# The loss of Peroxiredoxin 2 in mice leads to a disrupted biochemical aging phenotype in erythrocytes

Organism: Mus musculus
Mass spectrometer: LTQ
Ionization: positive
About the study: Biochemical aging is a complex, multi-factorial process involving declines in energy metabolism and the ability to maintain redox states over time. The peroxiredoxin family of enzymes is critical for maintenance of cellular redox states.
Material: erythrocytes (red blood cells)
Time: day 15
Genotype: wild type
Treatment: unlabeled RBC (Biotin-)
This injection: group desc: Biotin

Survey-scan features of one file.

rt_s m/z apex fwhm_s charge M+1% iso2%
162 199.0 6.6e4 6 - - -
162 372.2 3.4e4 3 1 18 -
162 410.6 2.5e4 2 - - -
162 105.1 1.8e4 5 - - -
162 141.2 1.3e4 6 - - -
162 412.9 1.1e4 2 - - -
162 394.4 6.2e4 4 - - -
162 417.4 2.9e4 5 1 44 -
162 235.1 1.1e4 6 - - -
162 487.0 9.9e3 3 - - -
163 178.1 2.1e4 5 - - -
163 149.1 4.6e4 7 - - -
163 209.1 3.1e4 4 - - -
163 219.1 1.6e4 7 - - -
163 369.3 9.9e3 2 - - -
164 156.1 2.6e4 3 - - -
164 323.2 1.5e4 7 - - -
164 386.9 1.5e4 3 - - -
164 345.1 1.1e4 6 - - -
164 224.0 4.1e4 3 - - -
164 284.2 3.2e4 2 - - -
164 308.0 2.3e4 4 - - -
164 231.1 2.2e4 6 - - -
164 349.9 1.7e4 3 - - -
164 330.9 1.6e4 4 - - -
164 333.6 1.5e4 3 - - -
164 423.1 1.3e4 4 - - -
164 485.9 1.2e4 4 - - -
164 595.8 6.8e4 2 1 29 -
164 383.8 5.1e4 2 1 23 -
164 259.3 4.6e4 2 - - -
164 852.5 4.0e4 4 - - -
164 305.3 3.2e4 4 - - -
164 391.6 3.0e4 2 - - -
164 454.0 2.4e4 4 - - -
164 339.5 2.0e4 4 - - -
164 154.2 1.9e4 3 - - -
164 450.0 1.8e4 2 - - -
164 485.0 1.8e4 2 - - -
164 542.2 1.7e4 3 - - -
164 482.8 1.7e4 2 - - -
164 347.9 1.6e4 4 - - -
164 286.0 1.5e4 3 - - -
164 804.3 1.5e4 4 - - -
164 261.2 1.1e4 3 - - -
164 468.0 1.1e4 3 - - -
164 698.8 1.1e4 3 - - -
164 506.6 1.0e4 3 - - -
165 301.0 4.0e4 3 - - -
165 367.9 2.8e4 2 - - -
165 285.3 2.4e4 3 - - -
165 306.0 2.2e4 2 1 34 -
165 380.0 1.8e4 3 - - -
165 367.0 1.7e4 3 - - -
165 348.8 1.6e4 2 - - -
165 483.8 1.5e4 3 - - -
165 366.0 1.5e4 2 - - -
165 381.0 1.4e4 4 - - -
165 312.1 1.3e4 4 - - -
165 551.9 1.2e4 4 - - -
165 588.8 1.1e4 3 - - -
165 335.5 1.1e4 1 - - -
165 415.6 1.0e4 2 - - -
165 428.6 1.0e4 4 - - -
165 259.8 4.6e4 3 1 13 -
165 222.1 3.9e4 3 - - -
165 262.0 1.9e4 3 - - -
165 287.1 1.1e4 13 - - -
165 331.9 1.0e4 4 - - -
165 462.2 1.0e4 3 - - -
165 413.5 9.9e3 2 - - -
166 329.1 1.0e4 2 - - -
166 253.1 1.1e4 7 - - -
166 487.1 1.1e4 2 - - -
167 328.2 1.8e4 2 - - -
167 299.1 1.3e4 3 - - -
167 272.1 1.2e4 4 - - -
168 430.2 5.7e4 2 1 22 -
168 188.1 3.1e4 11 - - -
168 408.9 1.4e4 5 - - -
168 257.1 1.5e4 2 - - -
169 252.1 1.9e4 2 - - -
169 312.4 1.0e4 3 - - -
169 560.2 3.1e4 2 1 30 -
169 270.1 2.0e4 3 - - -
169 193.2 1.9e4 14 - - -
169 319.3 1.0e4 2 - - -
169 340.2 4.7e4 2 - - -
169 411.8 3.7e4 9 - - -
169 339.2 3.2e4 2 - - -
169 178.1 2.7e4 11 - - -
169 341.3 2.2e4 2 1 27 -
169 500.1 1.7e4 2 - - -
169 318.2 1.2e4 2 - - -
170 810.9 1.3e4 3 - - -
170 283.1 1.0e4 11 - - -
170 241.1 1.0e4 11 - - -
171 388.2 7.5e4 2 1 18 -
171 186.1 6.4e4 12 - - -
171 189.1 1.7e4 19 - - -
171 393.3 1.5e4 2 - - -
171 242.2 1.2e4 7 - - -
171 371.2 1.2e4 2 - - -
171 121.1 3.7e4 11 - - -
171 385.2 1.3e4 2 - - -
171 407.2 2.3e4 2 - - -
171 221.1 1.1e4 11 - - -
172 416.2 2.7e4 1 - - -
172 243.2 1.3e4 7 - - -
172 101.2 1.2e4 11 - - -
172 226.2 1.1e4 10 - - -
173 312.2 9.7e3 11 - - -
173 410.1 2.0e4 15 - - -
174 329.9 2.2e4 34 - - -
174 162.1 2.0e4 47 - - -
174 419.2 1.4e4 12 - - -
174 412.5 1.3e4 5 - - -
175 811.0 1.5e4 5 - - -
175 364.9 4.3e4 2 1 21 11
175 139.1 1.8e4 11 - - -
175 381.8 1.1e4 2 - - -
176 417.3 3.8e4 11 - - -
176 347.2 2.4e4 2 - - -
176 415.3 2.1e4 3 - - -
176 348.1 1.5e4 2 1 30 -
176 233.3 2.0e4 7 - - -
176 336.8 1.1e4 2 - - -
177 377.8 1.8e4 2 - - -
177 393.0 1.8e4 3 - - -
177 275.3 1.7e4 2 - - -
177 376.8 1.7e4 2 - - -
177 372.3 1.5e4 2 - - -
177 342.0 1.3e4 2 - - -
177 637.6 8.1e4 2 1 59 -
177 490.7 7.7e4 2 1 30 -
177 639.8 7.3e4 2 1 36 5
177 266.0 2.8e4 2 - - -
177 354.2 2.7e4 2 - - -
177 304.0 2.5e4 2 - - -
177 352.0 1.9e4 2 - - -
177 374.9 1.8e4 3 - - -
177 429.8 1.5e4 2 - - -
177 424.0 1.4e4 2 - - -
177 556.0 1.3e4 2 - - -
177 440.0 1.2e4 5 - - -
177 399.3 1.2e4 3 - - -
177 413.0 1.2e4 4 - - -
178 260.2 6.0e4 2 - - -
178 268.1 2.8e4 3 - - -
178 318.2 1.4e4 2 - - -
178 379.8 1.4e4 2 - - -
178 383.4 1.1e4 11 - - -
178 413.8 1.1e4 4 - - -
178 277.1 9.7e3 4 - - -
178 126.2 1.0e4 12 - - -
179 216.1 3.1e4 2 - - -
179 215.1 2.5e4 9 - - -
179 232.1 2.3e4 5 - - -
179 256.2 2.1e4 34 - - -
179 804.8 1.3e4 4 - - -
179 214.0 6.3e4 2 - - -
179 142.1 5.9e4 2 - - -
179 432.2 5.3e4 2 1 29 -
179 219.1 4.0e4 2 - - -
179 218.1 3.3e4 4 - - -
179 213.1 3.1e4 2 - - -
179 243.2 1.4e4 11 - - -
180 429.1 9.8e3 2 - - -
180 453.9 1.6e4 10 - - -
180 451.3 1.4e4 3 - - -
181 280.1 2.6e4 2 - - -
181 460.2 1.9e4 2 1 25 -
181 233.1 1.4e4 4 - - -
181 122.3 1.1e4 7 - - -
181 279.0 4.8e4 3 - - -
181 359.2 1.6e4 2 - - -
181 360.2 1.4e4 3 1 31 -
181 320.1 1.0e4 2 - - -
182 124.1 7.0e4 32 - - -
182 410.8 3.0e4 3 - - -
182 233.1 2.0e4 11 - - -
182 363.3 1.3e4 3 1 27 -
182 113.2 1.0e4 10 - - -
182 805.4 9.9e3 15 - - -
183 411.6 3.9e4 3 - - -
183 441.3 9.7e3 2 - - -
184 125.2 1.1e4 13 - - -
185 411.9 2.9e4 9 - - -
185 811.0 1.5e4 13 1 56 -
185 346.2 1.9e4 3 - - -
186 417.3 5.4e4 12 - - -
186 561.1 2.1e4 2 1 37 -
186 416.2 1.9e4 2 - - -
186 426.0 1.6e4 14 - - -
186 563.2 1.2e4 2 1 30 -
187 321.2 1.1e4 2 - - -
187 101.2 1.1e4 13 - - -
187 476.3 5.8e4 2 1 25 -
187 409.8 1.2e4 3 - - -
188 411.3 4.4e4 12 - - -
